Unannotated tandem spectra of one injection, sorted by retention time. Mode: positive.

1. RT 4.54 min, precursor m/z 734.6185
faint at m/z 59.0616, 173.0422, 285.1663, 327.0776, 396.3929, 627.2700.
moderate at m/z 397.3988, 415.3052.
intense at m/z 397.2927, 734.6240.

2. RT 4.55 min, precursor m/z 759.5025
faint at m/z 164.9560, 177.1255, 266.9782, 413.2555, 413.2690, 420.9778, 601.6224, 742.4703.
intense at m/z 219.1772, 759.5035.

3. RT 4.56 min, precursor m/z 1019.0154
faint at m/z 343.3500, 680.6814.
moderate at m/z 1019.0167.
intense at m/z 344.3496, 681.6823.

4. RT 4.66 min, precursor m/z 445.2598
faint at m/z 154.8348, 164.9805, 247.0569, 254.9408, 296.9884, 315.0260, 382.9847, 427.2754.
moderate at m/z 179.0038.
intense at m/z 427.2501.

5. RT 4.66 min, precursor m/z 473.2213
faint at m/z 117.0107, 147.0209, 147.1174, 165.0315, 210.9915, 229.0025, 305.0344.
moderate at m/z 361.0965, 473.2217.
intense at m/z 417.1594.

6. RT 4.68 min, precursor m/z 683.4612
faint at m/z 59.0635, 510.1636, 510.1873, 566.2528, 567.2409, 567.2614, 622.3062, 643.2941.
intense at m/z 623.3143, 683.4585.

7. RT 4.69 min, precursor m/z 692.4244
faint at m/z 69.0490, 71.0642, 88.1097, 88.1163, 605.3127.
moderate at m/z 342.9586, 459.0472.
intense at m/z 338.3425.

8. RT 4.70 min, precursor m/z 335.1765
moderate at m/z 223.0491, 269.1909, 274.9795, 283.1569.
intense at m/z 149.0250, 159.0843, 243.1748, 256.9679, 271.2087, 279.1148.

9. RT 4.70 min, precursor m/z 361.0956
faint at m/z 159.0797.
moderate at m/z 91.0566, 164.0837, 215.1416, 258.9945, 279.1206, 305.0396.
intense at m/z 223.0550, 240.9884, 361.0964.

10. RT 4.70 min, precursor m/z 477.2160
faint at m/z 215.1432, 243.1745, 305.0359, 477.2095.
moderate at m/z 223.0522, 271.2060, 279.1142, 361.0972.
intense at m/z 335.1783, 417.1596.

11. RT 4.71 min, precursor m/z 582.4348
faint at m/z 267.2655, 397.0603, 453.1190, 564.4678.
moderate at m/z 129.0561, 565.2479, 582.4431.
intense at m/z 413.3248, 431.3360, 565.4124.

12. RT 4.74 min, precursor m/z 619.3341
intense at m/z 223.0484, 431.1429.

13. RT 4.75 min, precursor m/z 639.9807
faint at m/z 223.0518, 279.1136, 336.1802, 453.1219, 454.1257, 509.1841, 623.3175.
moderate at m/z 510.1876, 566.2499.
intense at m/z 622.3108.

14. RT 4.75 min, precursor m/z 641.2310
faint at m/z 454.1264, 455.1249, 456.1288, 510.1880, 511.1898, 567.2523, 568.2552.
moderate at m/z 512.1907, 623.3149.
intense at m/z 624.3177.

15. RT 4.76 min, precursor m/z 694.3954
faint at m/z 74.0981, 253.2508, 335.1678, 509.1826, 565.2245, 565.2419, 574.2714, 621.3132.
moderate at m/z 579.5333.
intense at m/z 694.3962.

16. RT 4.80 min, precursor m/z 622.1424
faint at m/z 335.1769, 336.1807.
moderate at m/z 223.0518, 279.1150, 453.1217, 454.1267, 509.1849, 565.2482.
intense at m/z 510.1888, 566.2513.

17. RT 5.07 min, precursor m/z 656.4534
faint at m/z 135.0848, 399.3132, 467.4157, 505.3493, 591.3817, 596.3378, 639.3168.
moderate at m/z 119.0863.
intense at m/z 639.4251, 656.4542.

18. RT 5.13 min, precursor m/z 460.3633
faint at m/z 57.0758, 99.0804, 155.1424, 383.3127.
moderate at m/z 127.1097, 327.2531.
intense at m/z 271.1929, 299.2218, 355.2832, 460.3601.

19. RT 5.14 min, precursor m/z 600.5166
faint at m/z 71.0863, 90.0458, 102.1300, 209.0880, 327.2571, 583.3308.
moderate at m/z 411.3536, 439.3785.
intense at m/z 600.5122.

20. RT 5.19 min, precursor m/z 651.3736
faint at m/z 164.9604, 182.9529, 328.9756, 463.0536, 479.0944, 581.1399.
moderate at m/z 261.1116, 363.1715, 651.3779.
intense at m/z 581.1092.

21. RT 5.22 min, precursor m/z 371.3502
moderate at m/z 101.0609, 129.0592, 147.0612, 222.9951, 310.3093, 353.2741, 353.3505, 354.3723.
intense at m/z 59.0644, 335.2890.

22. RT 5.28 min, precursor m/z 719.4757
faint at m/z 413.2509, 495.2580, 496.2798, 617.1983, 646.3705, 646.3954, 700.2174.
intense at m/z 219.1741, 702.4509, 719.4717.

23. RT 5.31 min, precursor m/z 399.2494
faint at m/z 199.0783, 292.9208, 338.9909, 381.2896.
moderate at m/z 256.9644, 299.1590, 340.3564, 356.9810.
intense at m/z 338.9648, 399.2469.

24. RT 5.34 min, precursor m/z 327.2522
faint at m/z 57.0734, 98.9829, 174.9949, 215.0241, 229.1072, 233.0359, 251.0427, 264.9319.
moderate at m/z 127.1121.
intense at m/z 327.2565.

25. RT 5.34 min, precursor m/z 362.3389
faint at m/z 57.0732, 127.1114, 145.1249, 175.1501, 241.9910, 302.0470, 345.2675.
moderate at m/z 201.1488.
intense at m/z 327.2547, 362.3379.

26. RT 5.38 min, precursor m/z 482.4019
faint at m/z 88.1117, 149.0274, 177.1103.
moderate at m/z 89.0661, 133.0854, 441.2942, 465.3722.
intense at m/z 283.1797, 482.4034.

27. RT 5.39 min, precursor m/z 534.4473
faint at m/z 378.3123, 383.3442, 493.2181, 517.2175, 532.7446, 532.7755.
moderate at m/z 397.0459, 439.1307.
intense at m/z 88.1134, 534.4545.

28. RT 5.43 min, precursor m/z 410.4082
faint at m/z 167.0298, 262.9828.
moderate at m/z 59.0618, 151.0303, 279.1549, 280.1580, 393.2729.
intense at m/z 149.0237, 150.0263, 393.2971.

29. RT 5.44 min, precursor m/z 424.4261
faint at m/z 105.0688, 407.3882.
moderate at m/z 133.0880, 239.1444, 239.1549, 407.3346, 407.3756, 424.4264.
intense at m/z 59.0630.

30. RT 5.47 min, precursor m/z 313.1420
faint at m/z 59.0648, 91.0758, 271.9507.
intense at m/z 91.0556, 149.0236, 205.0855.

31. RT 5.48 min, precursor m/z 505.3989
faint at m/z 59.0876, 117.0402, 200.1156, 202.1774, 328.2555, 469.3873, 488.3854.
moderate at m/z 470.3927.
intense at m/z 59.0639, 470.3689.

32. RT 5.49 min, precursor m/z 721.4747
faint at m/z 69.0485, 119.0868, 313.1471, 653.4161, 653.4608, 719.2316.
intense at m/z 721.4775.

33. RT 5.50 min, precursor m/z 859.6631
faint at m/z 184.0732, 413.2631, 469.3315, 841.6445, 842.4585.
intense at m/z 859.6609.

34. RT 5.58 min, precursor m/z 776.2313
faint at m/z 281.0520, 297.0815, 341.0161, 503.1068.
moderate at m/z 355.0692, 371.1001, 429.0883, 445.1195, 741.1912.
intense at m/z 776.2318.

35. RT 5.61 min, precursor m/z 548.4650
faint at m/z 451.3638, 456.9935, 489.2425, 507.2641.
moderate at m/z 345.1971, 468.3879, 489.2589, 531.2851, 531.4056.
intense at m/z 102.1291.

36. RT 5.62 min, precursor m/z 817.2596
faint at m/z 59.0623, 179.1025, 179.1078, 233.1889, 470.2381, 584.9211, 800.5149, 800.5324.
moderate at m/z 219.1750.
intense at m/z 817.2649.

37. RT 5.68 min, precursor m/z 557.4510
faint at m/z 61.0906.
moderate at m/z 59.0628.
intense at m/z 557.4467.

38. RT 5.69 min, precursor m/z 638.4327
faint at m/z 223.0522, 271.2055, 279.1169, 335.1727, 453.1216, 565.2481.
moderate at m/z 88.1131, 509.1871.
intense at m/z 621.3094, 638.4308.

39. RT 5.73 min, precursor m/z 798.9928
faint at m/z 57.0719, 113.1339, 167.0344, 261.1476, 279.1600, 279.1841, 390.0237, 408.3124.
moderate at m/z 149.0235.
intense at m/z 391.2852.

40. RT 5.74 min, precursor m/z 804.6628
faint at m/z 222.1834, 413.2662, 414.2697, 731.4722, 786.5284, 801.9705.
moderate at m/z 221.1812, 787.5346.
intense at m/z 219.1747, 220.1783.

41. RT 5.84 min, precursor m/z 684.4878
faint at m/z 399.3130, 429.0881, 533.3841, 547.3596.
moderate at m/z 119.0864, 643.2918, 684.4821.
intense at m/z 667.4565.

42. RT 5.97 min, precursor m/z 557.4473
faint at m/z 167.0824, 167.1506, 327.2499, 338.9630, 410.9251, 413.2606, 451.0433, 540.1971.
moderate at m/z 59.0639.
intense at m/z 557.4487.

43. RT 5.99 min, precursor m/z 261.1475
faint at m/z 117.9876, 140.0045, 178.0481, 220.0284, 220.0588.
moderate at m/z 99.9761, 99.9840.
intense at m/z 98.9752, 158.9977, 160.0015.

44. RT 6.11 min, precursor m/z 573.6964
faint at m/z 155.1435, 328.2523, 355.2854, 356.2915, 378.2741, 411.3488.
moderate at m/z 383.3147, 412.3488.
intense at m/z 384.3174, 573.7003.

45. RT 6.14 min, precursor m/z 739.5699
faint at m/z 59.0630, 146.9811, 516.5142, 534.5236, 737.1927.
moderate at m/z 556.5063, 680.4986.
intense at m/z 739.5674.

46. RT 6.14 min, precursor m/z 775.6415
faint at m/z 699.5732, 775.6398.
moderate at m/z 184.0734.
intense at m/z 717.5904.

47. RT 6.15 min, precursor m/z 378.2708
faint at m/z 118.9224, 222.0204, 256.9652, 257.9693, 259.1544, 297.0088.
moderate at m/z 162.9472, 264.2681, 369.2713.
intense at m/z 378.2744.

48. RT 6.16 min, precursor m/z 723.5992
faint at m/z 510.5236, 534.5195, 540.5289.
moderate at m/z 664.5241.
intense at m/z 723.5956.

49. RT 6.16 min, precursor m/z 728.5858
faint at m/z 86.0989, 534.5090, 680.4671.
moderate at m/z 184.0729, 556.5056, 680.5024, 728.5784.
intense at m/z 717.5897.

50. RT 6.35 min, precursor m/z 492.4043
faint at m/z 251.0514, 307.1135, 341.3063, 363.1580, 411.1009, 419.2178.
moderate at m/z 363.1729, 475.2946, 492.4052.
intense at m/z 102.1287.

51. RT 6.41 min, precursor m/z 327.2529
faint at m/z 57.0716, 57.0808, 98.9893, 127.1128, 137.0218, 168.0595, 215.0265, 266.9820.
moderate at m/z 228.0969.
intense at m/z 327.2516.

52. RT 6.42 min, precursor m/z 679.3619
faint at m/z 59.0643, 315.1346, 353.1847, 371.1949, 417.1521, 417.1673, 567.2670.
moderate at m/z 623.3239.
intense at m/z 679.3624.

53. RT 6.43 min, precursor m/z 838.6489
faint at m/z 88.1120, 184.0739, 782.6229.
moderate at m/z 782.5602.
intense at m/z 838.6429.

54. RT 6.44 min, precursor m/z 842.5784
faint at m/z 59.0632, 184.0739, 579.5526, 581.5379.
intense at m/z 784.5845, 842.5805.

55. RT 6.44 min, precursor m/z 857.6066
faint at m/z 59.0629, 275.2351, 470.2295, 674.5114, 795.5035, 797.4553, 797.4883.
moderate at m/z 219.1756, 840.5827.
intense at m/z 857.6088.

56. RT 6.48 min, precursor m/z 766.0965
faint at m/z 327.2890, 340.2888, 341.2880, 579.5332, 581.5396.
intense at m/z 580.5358.

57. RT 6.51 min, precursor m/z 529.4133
faint at m/z 238.2226, 238.2461, 258.2419.
moderate at m/z 139.1253, 283.2604, 284.2759, 413.2676, 512.4702.
intense at m/z 59.0631, 529.4155.

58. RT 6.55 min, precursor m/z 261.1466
faint at m/z 71.9543, 117.9852, 141.0053, 201.0230.
moderate at m/z 99.9796, 116.9869, 140.0041, 158.9930, 160.0026.
intense at m/z 98.9765.

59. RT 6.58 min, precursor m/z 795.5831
faint at m/z 184.0720, 413.2607.
moderate at m/z 778.5668.
intense at m/z 579.5354.

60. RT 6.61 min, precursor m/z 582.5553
faint at m/z 192.1330, 413.3308, 415.3102, 506.5132, 524.3795, 547.5184, 547.5458, 565.2609.
moderate at m/z 59.0634.
intense at m/z 582.5552.

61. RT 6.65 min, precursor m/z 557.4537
faint at m/z 133.0927, 167.1156, 328.2635, 358.0722, 371.2277, 497.2337, 499.4067, 540.1633.
moderate at m/z 59.0635.
intense at m/z 557.4490.

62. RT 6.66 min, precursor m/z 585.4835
faint at m/z 195.0582, 372.2195, 413.2650, 508.2222, 508.3415, 525.3464, 568.4734.
intense at m/z 59.0629, 585.4749.

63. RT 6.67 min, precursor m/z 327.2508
faint at m/z 57.0728, 59.0630, 127.1159, 152.0640, 153.0777, 228.0907, 251.0474, 266.9841, 267.0117.
intense at m/z 327.2508.

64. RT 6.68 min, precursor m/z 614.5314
faint at m/z 549.3304, 597.3857.
moderate at m/z 133.0880, 281.0168, 309.0456, 453.3986, 597.3657.
intense at m/z 88.1130, 563.3362, 579.3705.

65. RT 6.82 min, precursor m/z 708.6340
faint at m/z 88.1132, 92.0962, 133.0840, 283.1685, 327.1953, 327.2090, 495.3822, 593.5419, 691.4171.
intense at m/z 708.6388.

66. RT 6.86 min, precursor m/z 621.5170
faint at m/z 59.0664, 413.2539, 433.1584, 453.1180, 453.1453, 526.2271.
moderate at m/z 509.1731, 509.1989, 565.2493.
intense at m/z 621.5142.

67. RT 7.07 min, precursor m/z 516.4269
faint at m/z 57.0726, 109.1030, 127.1119, 155.1413, 354.1432, 383.3142.
intense at m/z 327.2507, 355.2824, 516.4225.

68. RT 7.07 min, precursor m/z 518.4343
faint at m/z 57.0732, 127.1164, 327.2585, 355.2738.
moderate at m/z 328.2541, 355.2924.
intense at m/z 329.2583, 356.2865, 357.2897, 518.4289.

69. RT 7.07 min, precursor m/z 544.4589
faint at m/z 57.0738, 127.1116, 155.1419, 327.2537, 354.1354, 355.2412, 509.4498.
intense at m/z 355.2835, 383.3134, 544.4542.

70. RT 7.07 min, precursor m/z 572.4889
faint at m/z 85.1030, 127.1121, 155.1417, 299.2130, 327.2574, 338.9639.
moderate at m/z 355.2849, 411.3446.
intense at m/z 383.3102, 572.4873.

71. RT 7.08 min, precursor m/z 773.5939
faint at m/z 146.9819, 492.3412, 579.5318, 601.5131, 725.5033, 763.5992, 764.6128, 773.5907.
moderate at m/z 184.0730.
intense at m/z 762.5970.

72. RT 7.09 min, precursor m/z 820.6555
faint at m/z 184.0732.
moderate at m/z 820.6499.
intense at m/z 762.5971.

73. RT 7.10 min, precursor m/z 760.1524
faint at m/z 252.2608, 264.2888.
moderate at m/z 264.2685.
intense at m/z 184.0725.

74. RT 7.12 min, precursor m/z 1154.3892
faint at m/z 184.0719, 601.5146, 785.5898.
moderate at m/z 763.6079, 1154.4000.
intense at m/z 762.5991, 784.5842.

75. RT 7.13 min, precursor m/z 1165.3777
faint at m/z 59.0637, 534.5139, 536.5361, 725.5134.
moderate at m/z 610.5864, 613.5948.
intense at m/z 611.5897, 612.5923, 784.5809, 1165.3784.

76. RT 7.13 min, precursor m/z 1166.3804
faint at m/z 534.5267, 610.5883, 613.5725, 785.6035.
moderate at m/z 611.5924, 613.5994, 785.5745.
intense at m/z 612.5881, 784.5746, 1166.3817.

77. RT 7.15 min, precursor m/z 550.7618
faint at m/z 252.2757, 421.3725, 533.4044, 534.5417.
moderate at m/z 282.2713, 514.5110, 532.5120, 533.5269, 534.5202.
intense at m/z 264.2701.

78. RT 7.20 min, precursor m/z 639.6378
faint at m/z 264.2705, 510.1917, 552.5366, 566.2603, 566.3460, 622.4080.
moderate at m/z 534.5248, 622.3141.
intense at m/z 88.1143, 639.6390.

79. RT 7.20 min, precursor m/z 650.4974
faint at m/z 352.2476, 394.2676, 534.5143, 542.4839, 570.4394, 572.4599, 572.4754, 590.4749.
moderate at m/z 334.2434.
intense at m/z 650.5038.

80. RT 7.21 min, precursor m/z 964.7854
moderate at m/z 413.2659, 964.7922.
intense at m/z 574.5165.

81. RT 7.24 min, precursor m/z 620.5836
faint at m/z 89.0613, 133.0870, 177.1135, 230.2474, 264.2706, 421.3584, 534.5214, 552.5460.
moderate at m/z 239.1491.
intense at m/z 620.5808.

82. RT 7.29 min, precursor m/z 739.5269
faint at m/z 413.2649, 537.3964, 543.1793, 568.2089, 629.2582, 718.0006, 737.1525.
moderate at m/z 579.5315, 586.2186.
intense at m/z 739.5297.

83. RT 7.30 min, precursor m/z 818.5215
faint at m/z 432.2182, 445.2068, 463.2097, 488.2485, 506.2554, 762.5988, 776.5132.
moderate at m/z 715.4578, 818.5203.
intense at m/z 758.4968.

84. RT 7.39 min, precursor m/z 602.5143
faint at m/z 102.1283, 327.2540, 413.3520, 440.3847, 441.3777, 537.2662, 542.2361, 585.4361.
intense at m/z 88.1135, 602.5135.

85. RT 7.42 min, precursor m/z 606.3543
moderate at m/z 223.0526, 224.0561, 271.2064, 272.2093, 494.1936, 550.2544.
intense at m/z 279.1153, 280.1190, 335.1774, 336.1807.

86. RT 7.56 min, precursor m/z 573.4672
faint at m/z 355.2865, 356.2871, 411.3387, 412.3495, 513.2119, 538.4894.
moderate at m/z 59.0630, 383.3147, 384.3173.
intense at m/z 573.4713.

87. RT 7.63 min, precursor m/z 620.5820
faint at m/z 88.1153, 177.1178, 183.2128, 359.3110, 525.2081, 525.2216, 538.3849.
moderate at m/z 133.0885, 230.2498.
intense at m/z 620.5737.

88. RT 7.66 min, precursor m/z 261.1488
faint at m/z 159.0345, 200.0619.
moderate at m/z 99.9793, 140.0018, 141.0026, 158.9915, 159.0047, 160.0380, 201.0633.
intense at m/z 98.9772.

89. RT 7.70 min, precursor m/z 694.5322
faint at m/z 327.2913, 407.2481, 495.2603, 551.3228, 554.3450, 607.3816, 663.4559, 663.4817.
moderate at m/z 694.5284.
intense at m/z 579.5335.

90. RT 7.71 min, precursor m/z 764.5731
faint at m/z 327.2910, 340.2843, 577.6857.
moderate at m/z 102.1286, 579.5328.
intense at m/z 764.5709.

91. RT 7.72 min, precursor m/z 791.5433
faint at m/z 185.0721.
moderate at m/z 87.0563, 129.1021, 685.4427.
intense at m/z 184.0723, 791.5480.

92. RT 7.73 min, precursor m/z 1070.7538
faint at m/z 551.3297, 607.3888, 661.3193, 1070.7544.
moderate at m/z 680.4806.
intense at m/z 663.4517.

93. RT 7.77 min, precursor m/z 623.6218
faint at m/z 59.0630, 88.1140, 153.0661, 233.0779, 474.3846, 481.2736, 518.4684, 565.5634, 567.2576.
intense at m/z 623.6157.

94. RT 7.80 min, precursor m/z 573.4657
faint at m/z 299.2200, 356.2848, 411.3470, 415.2704, 522.2968.
moderate at m/z 59.0635, 383.3150, 384.3166, 412.3459.
intense at m/z 573.4719.

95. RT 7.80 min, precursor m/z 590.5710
faint at m/z 89.0600, 133.0884, 177.1103, 291.2289, 377.3258.
moderate at m/z 195.1225, 200.2377, 573.4067.
intense at m/z 590.5635.

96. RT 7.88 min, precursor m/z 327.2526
faint at m/z 57.0736, 77.0444, 152.0641, 174.9955, 215.0249, 224.9803, 227.0927, 266.9871.
moderate at m/z 127.1131.
intense at m/z 327.2505.

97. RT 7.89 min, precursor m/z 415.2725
faint at m/z 102.1287, 119.0821, 303.1449.
intense at m/z 415.2730.

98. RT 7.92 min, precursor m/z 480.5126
faint at m/z 89.1162, 90.1173, 256.2730, 265.0350, 284.2992.
moderate at m/z 88.1133.
intense at m/z 480.5102.

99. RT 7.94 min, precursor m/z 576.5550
faint at m/z 414.2635.
moderate at m/z 59.0632, 285.2859, 494.3624.
intense at m/z 576.5586.

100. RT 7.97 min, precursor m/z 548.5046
faint at m/z 475.3981.
moderate at m/z 102.1296, 163.1128, 419.3463, 468.3922, 507.2327, 531.3977, 531.4222, 548.4991.
intense at m/z 475.4139.

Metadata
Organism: Homo sapiens
Sample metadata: method: positive mode; material: vitreous body; clinical group: retinal detachment
Project: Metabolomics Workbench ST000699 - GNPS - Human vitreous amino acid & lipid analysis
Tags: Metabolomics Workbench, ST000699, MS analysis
